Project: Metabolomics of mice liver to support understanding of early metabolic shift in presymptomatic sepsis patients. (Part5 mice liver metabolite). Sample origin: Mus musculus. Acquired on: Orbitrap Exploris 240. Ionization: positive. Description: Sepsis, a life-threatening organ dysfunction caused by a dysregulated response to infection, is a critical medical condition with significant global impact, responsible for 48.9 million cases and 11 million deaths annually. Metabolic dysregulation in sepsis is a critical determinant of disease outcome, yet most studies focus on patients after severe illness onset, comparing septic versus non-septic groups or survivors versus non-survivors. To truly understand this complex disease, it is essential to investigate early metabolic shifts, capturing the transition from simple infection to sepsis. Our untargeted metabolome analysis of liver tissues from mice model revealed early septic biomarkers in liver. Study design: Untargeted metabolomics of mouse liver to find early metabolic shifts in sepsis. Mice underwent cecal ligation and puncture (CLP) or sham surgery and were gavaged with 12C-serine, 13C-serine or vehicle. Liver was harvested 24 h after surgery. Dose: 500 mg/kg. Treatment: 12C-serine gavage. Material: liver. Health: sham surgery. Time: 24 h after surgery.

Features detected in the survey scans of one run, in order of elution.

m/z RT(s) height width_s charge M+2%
515.737 412 1.0e6 3 2 -
387.260 412 6.6e5 3 - -
668.112 412 6.5e5 3 2 -
635.169 412 6.0e5 3 - -
668.363 412 5.4e5 3 - -
793.960 412 5.3e5 3 - -
795.066 412 5.2e5 3 - -
793.710 412 4.9e5 3 2 -
302.207 412 4.9e5 3 - -
635.371 412 4.6e5 3 - -
890.480 412 3.3e5 3 - -
812.423 412 2.4e5 5 - -
514.335 412 1.5e6 3 - -
472.313 412 1.5e6 3 - -
623.317 412 1.4e6 3 2 -
172.133 412 1.4e6 5 - -
571.355 412 9.2e5 5 - -
350.207 412 8.3e5 5 - -
490.769 412 7.2e5 3 - -
226.141 412 7.2e5 5 - -
155.107 412 6.9e5 5 - -
521.240 412 6.8e5 3 2 -
683.380 412 5.4e5 3 - -
722.931 412 4.0e5 5 2 -
786.088 412 3.8e5 5 - -
173.117 412 3.5e5 4 - -
809.751 412 3.3e5 3 3 -
372.189 412 3.2e5 5 - -
807.178 412 2.3e5 3 - -
888.987 412 2.0e5 4 - -
488.814 413 1.2e6 3 - -
556.320 413 9.7e5 3 - -
773.405 413 8.4e5 3 3 -
607.819 413 7.6e5 3 - -
664.390 413 6.4e5 2 - -
741.089 413 6.1e5 3 3 -
652.413 413 6.0e5 3 - -
607.568 413 6.0e5 3 - -
708.066 413 5.4e5 3 3 -
806.928 413 4.6e5 4 - -
919.919 413 3.8e5 3 - -
109.101 413 3.7e5 7 - -
413.276 413 3.2e5 3 - -
805.182 413 2.9e5 3 - -
805.305 413 2.4e5 8 - -
834.442 413 2.3e5 7 - -
166.086 413 2.1e5 3 - -
729.724 413 2.0e5 5 - -
443.287 414 1.6e6 3 - -
582.659 414 1.3e6 3 3 -
575.354 414 1.2e6 3 2 -
757.144 414 1.1e6 3 - -
403.234 414 1.0e6 3 - -
718.722 414 9.4e5 3 3 -
594.807 414 7.0e5 3 - -
631.996 414 6.7e5 3 - -
780.980 414 6.1e5 3 - -
564.656 414 5.7e5 3 3 -
676.134 414 3.9e5 3 - -
878.602 414 3.7e5 3 - -
781.317 414 3.7e5 3 - -
781.434 414 3.7e5 3 - -
761.420 414 3.6e5 4 - -
785.932 414 3.4e5 3 - -
805.059 414 3.4e5 3 - -
571.319 414 3.2e5 3 - -
873.487 414 3.2e5 3 - -
920.208 414 3.1e5 3 - -
703.389 414 2.6e5 7 - -
708.715 414 2.0e6 3 3 -
267.132 414 1.7e6 3 - -
678.981 414 1.2e6 3 - -
200.128 414 1.2e6 3 - -
679.181 414 1.0e6 3 - -
679.381 414 9.5e5 3 - -
316.223 414 9.4e5 4 - -
373.245 414 7.6e5 4 - -
725.573 414 7.2e5 3 - -
228.134 414 6.2e5 3 - -
725.432 414 5.9e5 4 - -
725.716 414 4.7e5 3 - -
725.287 414 4.4e5 3 - -
686.379 414 3.9e5 4 - -
389.219 414 3.6e5 3 - -
95.085 414 3.3e5 7 - -
395.226 414 3.1e5 4 - -
407.229 414 2.3e5 3 - -
456.282 415 2.1e6 3 - -
653.372 415 8.6e5 3 - -
696.870 415 8.3e5 3 2 -
848.474 415 7.3e5 3 2 -
331.163 415 7.2e5 3 - -
756.398 415 7.2e5 3 2 -
848.724 415 6.3e5 3 - -
703.703 415 4.3e5 3 - -
536.315 415 4.2e5 3 - -
366.202 415 4.1e5 5 - -
667.668 415 3.5e5 3 - -
631.336 415 3.5e5 3 - -
816.213 415 3.1e5 3 - -
637.360 415 3.0e5 3 - -
489.365 416 1.7e6 3 - -
784.752 416 1.5e6 3 3 -
335.136 416 8.9e5 3 - -
653.171 416 8.0e5 3 - -
812.074 416 5.9e5 3 - -
638.371 416 5.5e5 3 2 -
811.672 416 4.9e5 3 - -
811.871 416 4.4e5 3 - -
723.391 416 3.5e5 3 - -
72.081 416 3.4e5 9 - -
624.349 416 3.4e5 3 - -
763.444 416 3.0e5 3 - -
743.029 416 2.4e5 4 - -
815.433 416 2.1e5 7 - -
364.222 416 1.2e6 5 - -
690.046 416 1.0e6 3 - -
340.163 416 8.0e5 3 - -
831.793 416 7.3e5 2 3 -
575.337 416 6.7e5 3 3 -
564.300 416 6.4e5 3 - -
863.765 416 6.0e5 3 - -
665.379 416 5.9e5 6 3 -
628.369 416 4.9e5 3 - -
836.466 416 4.3e5 3 - -
717.151 416 3.0e5 3 - -
733.086 417 1.5e6 3 3 -
541.821 417 1.3e6 3 2 -
343.165 417 1.2e6 3 - -
421.243 417 1.1e6 3 - -
586.322 417 1.1e6 2 3 -
276.181 417 1.0e6 3 - -
627.366 417 8.8e5 2 3 -
360.213 417 8.5e5 3 - -
748.010 417 7.7e5 2 - -
812.424 417 6.6e5 3 3 -
747.410 417 6.1e5 3 - -
435.260 417 6.0e5 4 - -
332.218 417 5.8e5 6 - -
526.300 417 4.8e5 3 - -
656.349 417 4.5e5 3 3 -
934.513 417 4.2e5 3 - -
760.952 417 3.6e5 3 - -
593.682 418 2.1e6 3 3 -
615.564 418 1.8e6 3 - -
808.964 418 1.3e6 3 2 -
539.645 418 1.3e6 3 3 -
878.477 418 6.6e5 3 2 -
782.432 418 5.4e5 3 - -
379.249 418 4.9e5 3 - -
227.175 418 3.5e5 3 - -
676.392 418 3.1e5 7 - -
842.444 418 2.1e5 5 - -
180.102 418 1.8e6 3 - -
615.364 418 1.8e6 3 - -
615.163 418 1.3e6 3 - -
786.712 418 1.3e6 3 - -
798.415 418 1.1e6 3 2 -
615.765 418 1.0e6 3 - -
786.962 418 9.7e5 3 - -
933.346 418 8.1e5 5 - -
933.227 418 7.6e5 3 - -
645.865 418 7.0e5 3 - -
771.408 418 6.7e5 5 - -
934.756 418 5.3e5 3 - -
933.699 418 5.1e5 3 - -
615.965 418 5.1e5 3 - -
374.229 418 4.1e5 4 - -
346.234 419 1.5e6 3 - -
933.465 419 1.1e6 3 - -
933.405 419 1.1e6 3 - -
933.524 419 1.0e6 3 - -
933.583 419 9.8e5 3 - -
497.790 419 9.2e5 3 2 -
933.288 419 9.2e5 3 - -
771.157 419 8.3e5 3 - -
933.641 419 7.2e5 3 - -
798.164 419 6.8e5 3 2 -
438.244 419 6.2e5 3 - -
415.292 419 5.8e5 5 - -
828.351 419 2.8e5 5 - -
350.208 420 1.1e6 3 - -
934.819 420 3.4e5 3 - -
842.780 420 2.8e5 3 - -
807.150 420 2.8e5 3 - -
901.657 420 2.1e6 3 - -
823.795 420 2.0e6 3 3 -
902.292 420 2.0e6 4 - -
709.089 420 1.9e6 3 - -
708.732 420 1.8e6 4 2 -
763.786 420 1.5e6 3 - -
618.888 420 1.4e6 3 2 -
708.660 420 1.3e6 3 2 -
902.382 420 1.3e6 3 - -
366.237 420 1.2e6 3 - -
828.600 420 1.1e6 3 3 -
765.016 420 1.1e6 3 - -
831.346 420 1.1e6 3 - -
763.020 420 1.0e6 3 - -
826.522 420 9.9e5 3 - -
828.516 420 9.7e5 3 3 -
831.422 420 9.6e5 4 - -
320.207 420 9.4e5 3 - -
906.739 420 9.1e5 3 - -
767.548 420 8.6e5 3 - -
767.627 420 8.3e5 3 - -
828.683 420 8.3e5 4 - -
767.393 420 7.9e5 4 1 -
765.094 420 7.9e5 3 - -
767.320 420 7.9e5 3 - -
906.829 420 7.7e5 3 - -
704.405 420 7.6e5 3 - -
765.172 420 7.6e5 3 - -
763.863 420 7.6e5 3 - -
831.262 420 7.5e5 3 3 -
902.473 420 6.8e5 4 - -
764.861 420 6.8e5 5 - -
661.683 420 6.6e5 3 - -
764.940 420 6.6e5 3 - -
767.706 420 6.2e5 3 - -
704.658 420 5.9e5 3 - -
829.018 420 5.8e5 3 - -
828.431 420 5.2e5 4 - -
901.568 420 4.8e5 3 - -
830.433 420 4.3e5 3 - -
213.160 420 4.2e5 4 - -
661.616 420 3.7e5 3 - -
760.399 420 3.4e5 8 - -
712.797 420 3.2e5 3 - -
712.869 420 3.0e5 3 - -
709.373 420 2.6e5 4 - -
780.422 420 2.5e5 9 - -
710.517 420 2.5e5 3 - -
759.165 420 2.3e5 5 - -
417.250 421 1.7e6 3 - -
557.283 421 1.5e6 4 2 -
772.205 421 1.4e6 3 1 -
618.167 421 1.1e6 3 - -
831.176 421 9.7e5 3 2 -
423.275 421 9.1e5 3 - -
352.166 421 7.9e5 3 - -
617.967 421 7.4e5 3 - -
831.511 421 7.1e5 3 - -
625.606 421 6.2e5 3 - -
625.356 421 6.1e5 3 - -
675.376 421 6.1e5 3 3 -
324.189 421 6.1e5 3 - -
765.401 421 6.0e5 3 1 -
797.163 421 5.7e5 5 2 -
803.145 421 5.2e5 3 - -
712.654 421 5.1e5 3 - -
802.477 421 5.0e5 3 - -
710.373 421 4.2e5 5 - -
844.965 421 3.4e5 3 - -
823.102 421 2.6e5 3 - -
84.960 421 2.4e5 84 - -
747.420 422 1.6e6 3 - -
627.751 422 1.5e6 3 - -
570.847 422 1.1e6 3 - -
522.792 422 1.1e6 3 3 -
747.821 422 9.1e5 3 - -
522.625 422 8.9e5 3 3 -
789.431 422 8.3e5 3 - -
789.181 422 7.9e5 3 - -
227.212 422 7.9e5 3 - -
390.740 422 6.9e5 3 - -
933.770 422 6.3e5 3 - -
756.450 422 5.9e5 3 - -
797.415 422 5.8e5 3 - -
788.929 422 5.0e5 5 - -
801.415 422 4.3e5 3 - -
762.403 422 4.3e5 7 3 -
735.827 422 4.2e5 3 - -
826.435 422 3.7e5 5 - -
934.274 422 3.2e5 4 - -
630.554 422 1.2e6 4 - -
747.219 422 1.1e6 3 - -
747.622 422 9.8e5 3 - -
525.128 422 9.6e5 3 3 -
486.771 422 8.6e5 3 2 -
445.288 422 8.5e5 3 - -
509.074 422 8.4e5 3 - -
509.274 422 8.3e5 3 - -
441.307 422 8.1e5 4 - -
508.873 422 7.9e5 3 - -
641.586 422 6.5e5 3 - -
529.330 422 4.7e5 3 - -
792.935 422 4.7e5 3 - -
641.335 422 4.2e5 3 - -
735.970 422 4.2e5 3 - -
752.414 422 3.6e5 4 3 -
463.290 422 3.5e5 3 - -
378.239 422 3.1e5 5 - -
769.678 422 2.4e5 3 - -
299.140 423 1.3e6 3 - -
524.961 423 6.5e5 3 3 -
792.682 423 5.5e5 3 - -
808.419 423 3.6e5 5 - -
800.669 423 3.5e5 4 - -
673.377 423 3.2e5 4 - -
158.118 423 2.5e5 3 - -
792.438 423 2.5e5 3 - -
104.963 423 1.9e5 152 - -
593.087 424 2.0e6 3 - -
790.112 424 1.6e6 3 3 -
592.836 424 1.4e6 3 2 -
793.420 424 7.0e5 3 - -
203.121 424 6.5e5 4 - -
733.827 424 5.2e5 3 - -
793.620 424 3.1e5 3 - -
141.091 424 2.3e5 3 - -
183.102 424 2.2e5 6 - -
115.075 424 2.1e5 5 - -
512.345 424 1.3e6 3 - -
582.335 424 1.1e6 3 - -
708.359 424 9.1e5 3 3 -
449.276 424 9.0e5 3 - -
467.302 424 7.5e5 3 - -
346.234 424 6.5e5 3 - -
858.313 424 4.4e5 3 - -
867.862 424 3.8e5 3 - -
676.631 424 3.6e5 3 - -
840.496 425 1.6e6 4 - -
398.208 425 9.8e5 5 1 -
867.463 425 7.5e5 3 - -
867.665 425 6.5e5 3 - -
676.881 425 5.3e5 3 - -
705.057 425 4.9e5 3 3 -
723.394 425 4.5e5 3 - -
868.318 425 4.5e5 3 - -
868.603 425 3.7e5 3 - -
722.893 425 2.9e5 3 - -
770.608 426 2.0e6 3 - -
658.791 426 1.8e6 3 - -
847.469 426 1.6e6 3 - -
706.308 426 1.6e6 4 - -
840.244 426 1.6e6 3 2 -
847.369 426 1.6e6 4 - -
616.388 426 1.6e6 3 3 -
846.067 426 1.5e6 4 - -
769.427 426 1.5e6 3 - -
845.965 426 1.4e6 3 - -
725.390 426 1.3e6 3 - -
769.243 426 1.3e6 4 - -
847.568 426 1.3e6 3 - -
769.060 426 1.2e6 3 - -
847.267 426 1.2e6 3 - -
769.335 426 1.1e6 3 - -
706.475 426 1.1e6 3 - -
845.866 426 1.0e6 3 - -
672.599 426 8.9e5 2 - -
768.969 426 8.6e5 3 - -
772.334 426 7.3e5 3 - -
827.984 426 6.0e5 2 - -
771.150 426 5.2e5 3 - -
672.197 426 5.2e5 3 - -
816.474 426 5.1e5 3 - -
939.737 426 5.1e5 3 - -
708.139 426 4.9e5 3 - -
939.852 426 4.4e5 3 - -
846.466 426 4.4e5 4 - -
835.964 426 4.3e5 3 - -
939.625 426 4.2e5 5 - -
548.827 426 3.8e5 3 - -
835.715 426 3.8e5 4 - -
771.063 426 3.1e5 3 - -
770.335 426 1.9e6 3 - -
870.467 426 1.7e6 3 - -
870.066 426 1.4e6 3 - -
706.391 426 1.4e6 5 - -
706.225 426 1.3e6 3 3 -
823.685 426 1.2e6 3 2 -
870.669 426 1.2e6 4 - -
770.243 426 1.1e6 4 1 -
846.167 426 1.1e6 3 1 -
823.937 426 1.1e6 3 - -
770.789 426 9.8e5 4 - -
749.262 426 9.3e5 4 - -
870.868 426 9.0e5 3 - -
845.766 426 8.9e5 3 2 -
705.223 426 7.7e5 3 - -
769.517 426 7.3e5 3 - -
86.096 426 6.8e5 6 - -
825.992 426 6.6e5 3 - -
725.223 426 6.4e5 3 3 -
826.241 426 6.2e5 3 - -
813.444 426 5.8e5 5 - -
760.777 426 5.7e5 3 - -
823.435 426 5.7e5 3 - -
772.607 426 5.6e5 3 - -
642.512 426 5.4e5 3 - -
642.225 426 5.1e5 4 - -
770.883 426 5.0e5 3 - -
770.973 426 4.8e5 3 - -
621.060 426 4.6e5 3 3 -
846.367 426 4.6e5 3 - -
719.053 426 4.2e5 7 - -
941.409 426 4.0e5 3 - -
940.072 426 4.0e5 4 - -
858.659 426 2.9e5 3 - -
